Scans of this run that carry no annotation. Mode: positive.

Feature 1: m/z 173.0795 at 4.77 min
84.9597 8
99.0089 9
122.0086 9
127.0846 5
130.0344 15
149.9401 7
150.0142 100
150.1561 6
150.9669 7
155.0890 9
168.0174 8
173.0775 73

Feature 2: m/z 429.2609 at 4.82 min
154.0844 6
186.8876 7
192.9422 8
253.9420 7
254.2123 7
289.0953 9
336.9843 7
337.0976 7
405.1566 6
411.1198 7
413.0187 6
427.0920 6
427.2174 12
429.2582 100

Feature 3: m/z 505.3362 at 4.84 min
131.0873 5
189.1701 4
269.1147 4
358.3448 5
376.3931 5
383.1024 5
391.9712 8
409.0612 4
433.3489 5
436.2900 6
485.7642 5
500.0183 5
503.4228 12
505.3381 100

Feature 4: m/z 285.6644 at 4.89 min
144.0940 13
183.0863 13
203.0559 13
205.0933 12
224.1246 100
225.1258 14
233.1303 85
245.1340 17
260.1494 39
262.8710 19
263.1514 55
272.1586 65
274.1569 20
283.1627 23

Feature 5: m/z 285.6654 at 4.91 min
161.1282 14
206.1189 15
215.1182 65
224.1252 100
225.1263 15
233.1313 42
242.1385 15
251.0947 12
260.1463 20
262.8812 12
263.1520 63
269.1076 17
272.1572 71
274.1588 24

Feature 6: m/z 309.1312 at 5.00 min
85.0964 5
126.9688 3
141.1256 5
141.1620 4
233.1538 4
237.0297 8
239.0405 5
266.0216 4
277.0531 4
279.0454 6
307.1549 6
309.1321 100

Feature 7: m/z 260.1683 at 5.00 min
86.9897 15
97.0141 10
143.0332 16
149.0129 24
156.1759 14
173.0158 11
181.1620 13
201.0092 13
202.0784 15
222.9472 11
229.9781 13
243.1449 11
255.0368 12
260.1669 100

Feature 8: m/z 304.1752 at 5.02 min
113.0599 100
114.0602 11
118.9253 7
167.0828 7
176.9129 9
193.1239 7
201.1443 7
220.9461 8
264.9851 13
268.9831 9
283.9090 9
286.1910 7
302.2113 7
304.1783 13

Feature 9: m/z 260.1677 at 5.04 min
95.0841 11
131.0008 15
148.9569 14
149.0064 18
184.9883 28
187.9845 11
203.0207 11
214.1645 13
217.0597 11
219.1161 14
223.0515 18
225.0543 14
244.1310 11
260.1693 100

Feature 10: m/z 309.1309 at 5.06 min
86.0977 10
132.9662 8
141.0144 10
149.0938 7
201.1671 7
202.9731 7
219.0885 7
245.0148 7
263.0506 11
264.1170 7
274.0729 9
274.0922 8
292.9682 8
309.1300 100

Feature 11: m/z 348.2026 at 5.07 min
113.0598 100
114.0623 19
119.0858 4
196.9121 4
234.9405 6
274.0065 5
282.1594 4
300.9627 5
303.2824 6
325.0052 4
326.0802 5
329.0173 5

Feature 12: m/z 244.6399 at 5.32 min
95.0854 12
153.0240 7
158.1084 8
179.0757 7
184.0988 8
203.0611 11
203.0798 8
206.1172 10
223.7840 10
224.1250 26
233.1286 100
242.1345 56
242.1989 9
243.1005 13

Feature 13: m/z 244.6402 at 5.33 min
98.0582 8
149.0047 9
159.1190 10
173.0713 9
175.0344 11
180.0775 11
184.0971 11
189.0401 9
192.9180 10
204.1088 9
206.1128 9
224.1249 87
233.1327 24
242.1375 100

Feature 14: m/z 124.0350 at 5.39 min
79.0360 100
113.9642 76

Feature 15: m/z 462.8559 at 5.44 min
119.0842 10
199.1527 10
215.1895 8
311.1995 9
370.7899 8
389.2212 8
410.3156 8
417.8372 9
418.3375 9
426.8314 20
427.3358 17
435.8373 100
436.3414 68
436.8465 25

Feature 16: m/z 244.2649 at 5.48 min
85.0985 7
145.0195 7
172.9554 5
191.0246 6
202.9516 5
204.1060 4
206.9495 6
210.1203 6
216.0229 6
218.0333 9
221.1142 14
234.9725 9
242.2884 7
244.2616 100

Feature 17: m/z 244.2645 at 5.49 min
75.0267 14
85.0985 9
86.1048 9
105.0273 10
135.0000 8
160.9989 11
166.9835 8
178.0053 18
188.1272 9
244.2668 100

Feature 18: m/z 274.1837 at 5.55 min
87.0256 8
88.0284 8
95.0861 8
97.1016 12
101.0361 6
170.1833 10
171.1600 10
180.9819 6
182.0304 8
197.0387 7
246.9691 7
256.9713 7
257.1621 14
274.1843 100

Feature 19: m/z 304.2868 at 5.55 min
79.0559 13
105.0695 20
107.0722 14
143.1001 11
165.1070 17
165.1586 12
166.1623 16
207.1800 19
220.2200 15
267.0640 16
270.9620 10
274.1134 11
285.1833 11
304.2868 100

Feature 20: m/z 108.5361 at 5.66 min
86.1275 11
96.0092 37
97.5144 16
98.5124 100
100.4338 6
106.5401 8

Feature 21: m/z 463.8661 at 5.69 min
394.3060 11
409.8354 100
410.3347 55
410.8291 13
418.8377 94
419.3395 60
427.8395 76
428.3436 59
428.8502 11
435.8378 11
436.3533 12
436.8475 19
437.3452 11
445.8601 16

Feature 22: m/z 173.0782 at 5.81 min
119.0003 7
122.0231 7
130.0365 7
131.9290 7
149.0119 8
149.9394 21
150.0139 100
154.9810 8
157.9974 12
159.0813 11
173.0771 34

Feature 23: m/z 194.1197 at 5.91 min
84.9607 11
123.9570 7
135.0437 23
136.0479 10
136.9298 7
146.1653 19
165.0104 9
167.0255 4
167.0650 8
169.9522 9
178.0772 12
179.1791 9
188.9671 11
194.1178 100

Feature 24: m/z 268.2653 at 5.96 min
100.0746 8
157.1246 7
167.0196 15
179.0674 7
184.9879 8
209.0322 7
210.9416 8
227.0097 7
235.0900 9
239.0465 11
251.0889 7
255.7126 7
265.9691 8
268.2627 100

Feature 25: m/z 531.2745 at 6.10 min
118.0877 6
119.0857 100
120.0893 10
133.0639 11
263.1298 11
397.1998 7
531.2761 25

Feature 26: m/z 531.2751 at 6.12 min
91.0517 5
118.0869 33
119.0853 100
120.0877 16
133.0651 12
135.0811 8
199.1101 6
261.1126 5
263.1352 10
397.1961 10
411.1800 8
437.1965 34
453.1548 5
531.2718 30

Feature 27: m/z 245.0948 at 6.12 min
123.0400 18
135.0827 32
150.0433 19
160.0527 17
169.0527 47
178.0575 40
209.0390 16
225.0252 20
227.0684 15
227.0923 17
229.9908 17
236.0879 24
236.2759 15
245.0964 100

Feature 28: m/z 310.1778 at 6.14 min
137.0368 13
151.1013 15
188.9605 13
216.9729 12
224.9953 14
225.9684 12
238.9552 14
241.0733 15
244.0512 15
254.9895 12
268.8446 12
300.0938 12
301.0899 12
310.1800 100

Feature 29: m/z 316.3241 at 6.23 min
85.0983 5
88.0658 4
93.0722 4
95.0871 7
106.0731 4
106.0887 15
139.1129 4
149.0592 16
158.9241 4
187.9524 6
203.0096 5
223.1746 5
279.2345 12
316.3203 100

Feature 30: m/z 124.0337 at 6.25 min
84.9579 35
124.0368 100

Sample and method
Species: Mus musculus
Acquired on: Bruker impact HD (Q-TOF)
Preparation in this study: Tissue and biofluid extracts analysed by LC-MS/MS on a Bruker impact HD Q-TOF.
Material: maternal small intestine
Treatment: saline (vehicle control)
Time: embryonic day 17.5
Title: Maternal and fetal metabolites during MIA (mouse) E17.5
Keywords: Microbiome, pregnancy, fetomaternal
